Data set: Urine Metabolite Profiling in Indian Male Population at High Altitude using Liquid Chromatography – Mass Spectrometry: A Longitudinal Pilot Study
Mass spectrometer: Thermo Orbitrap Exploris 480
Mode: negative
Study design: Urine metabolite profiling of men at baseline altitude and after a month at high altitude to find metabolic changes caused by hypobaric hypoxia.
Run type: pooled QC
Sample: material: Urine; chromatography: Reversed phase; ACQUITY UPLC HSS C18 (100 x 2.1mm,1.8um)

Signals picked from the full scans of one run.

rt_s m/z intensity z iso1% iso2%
439 148.0525 7.9e6 - - -
439 244.0319 7.8e6 - - -
439 365.1228 7.7e6 - - -
439 671.2900 7.7e6 - - -
439 749.3025 7.0e6 - - -
439 633.2201 6.5e6 - - -
439 487.1594 6.0e6 - - -
439 703.2622 5.5e6 - - -
439 755.2924 4.9e6 - - -
439 731.2924 4.8e6 - - -
439 685.2151 4.6e6 - - -
439 839.4053 4.0e6 - - -
439 611.3414 3.0e6 - - -
439 317.0690 2.7e6 - - -
439 655.2409 2.6e6 - - -
439 255.9234 2.4e6 - - -
439 659.2899 2.2e6 - - -
440 679.2618 1.6e7 1 27 -
440 465.2476 1.4e7 - - -
440 511.2529 1.2e7 - - -
440 215.1281 1.1e7 - - -
440 305.1595 1.1e7 - - -
440 165.0915 7.0e6 - - -
440 461.1835 6.5e6 - - -
440 255.1228 6.3e6 - - -
440 531.2792 4.8e6 - - -
440 475.2531 3.2e6 - - -
440 707.2534 3.2e6 - - -
440 657.2565 3.1e6 - - -
440 359.2061 2.9e6 - - -
440 641.2255 2.6e6 - - -
440 425.2165 2.5e6 - - -
441 253.1072 1.8e7 - - -
441 113.0242 1.6e7 - - -
441 421.1488 1.1e7 - - -
441 325.1646 1.0e7 - - -
441 363.1648 9.5e6 - - -
441 725.2461 9.5e6 - - -
441 441.1573 8.6e6 - - -
441 661.2696 6.7e6 - - -
